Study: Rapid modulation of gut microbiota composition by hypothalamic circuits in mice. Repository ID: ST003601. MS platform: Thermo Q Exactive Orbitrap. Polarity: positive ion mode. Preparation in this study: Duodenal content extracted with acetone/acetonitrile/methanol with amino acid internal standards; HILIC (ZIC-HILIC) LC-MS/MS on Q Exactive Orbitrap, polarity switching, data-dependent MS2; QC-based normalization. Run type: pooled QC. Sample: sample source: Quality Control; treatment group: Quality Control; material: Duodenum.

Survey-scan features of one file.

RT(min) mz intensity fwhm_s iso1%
17.65 156.1019 3.6e4 42 -
17.65 307.2821 2.8e4 45 -
17.65 118.1226 2.4e4 42 -
17.71 213.0981 5.4e5 16 -
17.71 270.1194 1.8e5 16 -
17.71 235.0800 7.1e4 16 -
17.71 158.9640 6.8e4 203 -
17.71 292.1013 6.5e4 16 -
17.71 227.9254 4.2e4 190 -
17.71 110.0713 3.7e4 13 -
17.71 211.1076 2.8e4 52 -
17.71 132.1065 2.6e4 16 -
17.71 228.1706 2.6e4 29 -
17.71 228.0075 2.5e4 35 -
17.76 289.1867 1.1e5 10 -
17.76 181.0971 4.2e4 437 -
17.76 173.0434 3.2e4 125 -
17.76 115.0502 3.1e4 81 -
17.76 283.1034 3.0e4 52 -
17.76 295.2265 2.9e4 39 -
17.76 240.9436 2.9e4 35 -
17.76 174.1489 2.4e4 16 -
17.76 380.3267 2.3e4 42 -
17.81 183.9651 6.2e4 71 -
17.81 164.9205 4.9e4 71 -
17.81 265.0904 4.5e4 19 -
17.81 184.1081 3.2e4 39 -
17.81 441.3396 2.6e4 77 -
17.87 331.1974 4.7e4 13 -
17.92 246.1559 4.5e5 13 -
17.92 227.9161 3.5e4 45 -
17.92 243.0020 2.8e4 48 -
17.92 138.1026 2.8e4 42 -
17.92 132.0032 2.6e4 19 -
17.92 81.0487 2.6e4 55 -
17.92 294.2272 2.4e4 32 -
17.92 128.1433 2.4e4 35 -
17.98 83.0580 3.1e5 55 -
17.98 90.0943 5.1e4 16 -
18.03 114.0628 1.7e5 26 -
18.03 302.2436 1.1e5 13 -
18.03 319.1973 6.0e4 16 -
18.03 96.9218 2.5e4 32 -
18.03 355.2834 2.5e4 19 -
18.03 393.2969 2.3e4 42 -
18.08 276.1663 4.1e5 16 -
18.08 121.0648 3.0e5 61 -
18.08 121.0761 5.4e4 29 -
18.08 139.0947 4.8e4 132 -
18.08 90.0884 4.7e4 200 -
18.08 217.1545 4.4e4 212 -
18.08 292.2267 4.1e4 283 -
18.08 212.1029 3.4e4 671 -
18.08 202.1802 3.4e4 58 -
18.08 202.1437 2.9e4 32 -
18.08 195.1128 2.3e4 29 -
18.14 170.1651 6.3e5 16 8
18.14 349.2079 1.5e5 13 -
18.14 232.1402 1.4e5 10 -
18.14 275.1710 3.4e4 19 -
18.19 189.1346 1.3e6 13 7
18.24 192.1084 2.7e4 29 -
18.24 241.1543 2.4e4 29 -
18.30 104.0706 1.3e6 52 -
18.30 62.0603 8.0e5 219 -
18.30 218.1498 3.9e5 16 -
18.30 162.0760 1.2e5 32 -
18.30 75.0634 3.2e4 193 -
18.30 113.1073 2.4e4 42 -
18.30 250.9723 2.3e4 48 -
18.35 123.0553 7.0e5 45 -
18.35 83.0634 3.7e5 13 -
18.35 638.5717 8.0e4 694 -
18.35 526.3603 4.6e4 13 -
18.35 145.0971 2.8e4 116 -
18.35 420.3101 2.7e4 100 -
18.35 159.1240 2.7e4 23 -
18.35 222.1123 2.6e4 35 -
18.46 248.1603 6.2e5 16 -
18.46 161.1284 3.8e5 16 -
18.46 270.1421 1.5e5 13 -
18.46 168.0655 2.7e4 135 -
18.51 204.1342 2.1e5 16 -
18.51 139.0978 5.8e4 29 -
18.51 147.9837 2.8e4 125 -
18.57 144.1383 2.6e4 19 -
18.62 262.1507 4.5e5 13 -
18.62 246.1558 1.4e5 13 -
18.62 158.9219 2.5e4 25 -
18.62 158.0925 2.4e4 19 -
18.67 156.0720 4.4e5 38 -
18.67 176.1135 3.6e5 132 -
18.67 83.0811 1.4e5 55 -
18.67 372.3104 1.4e5 479 -
18.67 133.0316 1.2e5 38 -
18.67 261.1554 1.0e5 16 -
18.67 152.0541 7.6e4 13 -
18.67 114.0987 6.9e4 109 -
18.67 132.1068 6.6e4 38 -
18.67 348.3105 5.7e4 241 -
18.67 138.1157 5.7e4 42 -
18.67 166.0724 5.0e4 138 -
18.67 121.0837 4.3e4 55 -
18.67 307.2821 3.6e4 61 -
18.67 95.0635 3.2e4 55 -
18.67 164.9299 2.8e4 39 -
18.67 112.0393 2.8e4 38 -
18.67 118.0906 2.7e4 32 -
18.67 369.2628 2.6e4 58 -
18.67 106.0394 2.5e4 32 -
18.73 206.1517 1.7e5 22 35
18.73 218.1497 1.5e5 16 -
18.73 610.5403 9.9e4 636 -
18.73 250.9721 3.0e4 29 -
18.73 149.0709 2.7e4 74 -
18.73 91.0883 2.5e4 48 -
18.78 123.0552 8.2e5 145 -
18.78 83.0628 3.2e5 32 -
18.78 172.0967 3.4e4 164 -
18.78 226.1548 3.3e4 151 -
18.78 186.1236 2.8e4 206 -
18.78 393.2968 2.6e4 35 -
18.78 137.0513 2.5e4 61 -
18.78 207.0875 2.4e4 19 -
18.78 124.1121 2.3e4 22 -
18.83 131.1179 1.1e5 878 -
18.83 634.5404 1.1e5 565 -
18.83 388.3051 3.9e4 495 -
18.83 526.3607 2.6e4 16 -
18.83 126.1277 2.4e4 19 -
18.89 88.0757 9.1e5 807 -
18.89 83.0405 1.4e5 45 -
18.89 96.0444 1.3e5 704 -
18.89 114.0552 8.0e4 174 -
18.89 172.1331 3.8e4 537 -
18.89 158.0811 3.8e4 132 -
18.89 172.1080 3.5e4 51 -
18.89 115.0726 2.9e4 58 -
18.89 96.9218 2.9e4 80 -
18.89 228.0073 2.7e4 13 -
18.89 228.1282 2.7e4 26 -
18.89 195.1128 2.6e4 16 -
18.94 148.9934 3.6e5 164 -
18.94 234.1446 3.6e5 13 -
18.94 114.0620 2.1e5 48 -
18.94 256.1264 1.1e5 13 -
18.94 611.5432 5.1e4 475 -
18.94 154.0862 4.1e4 248 -
18.94 138.0429 3.9e4 203 -
18.94 376.3412 3.9e4 164 -
18.94 156.0655 3.7e4 126 -
18.94 189.1022 3.5e4 116 -
18.94 140.1069 3.2e4 472 -
18.94 200.9965 3.0e4 180 -
18.94 170.1287 2.7e4 35 -
18.94 85.0607 2.6e4 77 -
18.94 127.0324 2.6e4 38 -
18.94 169.1334 2.6e4 42 -
18.99 230.2113 4.4e4 295 -
18.99 294.2271 3.0e4 71 -
18.99 142.0263 3.0e4 39 -
18.99 758.5671 2.9e4 96 -
18.99 132.0032 2.8e4 51 -
18.99 110.0714 2.3e4 26 -
18.99 146.0600 2.2e4 22 -
19.10 122.0844 1.0e6 38 -
19.10 91.0583 5.0e5 13 13
19.10 94.0620 2.7e5 13 -
19.10 156.1495 9.2e4 16 -
19.10 74.0713 8.4e4 16 -
19.10 114.0339 7.7e4 129 -
19.10 228.1341 5.2e4 42 -
19.10 226.9360 4.5e4 171 -
19.10 373.3137 3.5e4 199 -
19.10 156.1018 3.4e4 109 -
19.10 227.9159 3.2e4 106 -
19.10 240.9435 3.2e4 51 -
19.10 214.1184 3.1e4 106 -
19.10 210.1236 2.9e4 97 -
19.10 196.1080 2.9e4 51 -
19.10 200.1393 2.8e4 138 -
19.10 298.2738 2.6e4 29 -
19.10 218.9809 2.5e4 80 -
19.10 441.3395 2.5e4 48 -
19.15 107.9668 1.1e6 180 -
19.15 74.0601 8.0e5 113 -
19.15 114.0629 1.5e5 16 -
19.15 69.0449 1.4e5 691 -
19.15 142.9480 1.1e5 190 -
19.15 165.9254 8.8e4 174 -
19.15 175.9542 6.9e4 183 -
19.15 109.0761 5.6e4 23 -
19.15 114.0735 3.9e4 206 -
19.15 150.1277 3.6e4 517 -
19.15 170.1175 3.6e4 672 -
19.15 227.1388 3.2e4 170 -
19.15 156.1131 3.2e4 135 -
19.15 181.8993 2.9e4 100 -
19.15 182.1539 2.6e4 84 -
19.21 199.9171 3.6e4 87 -
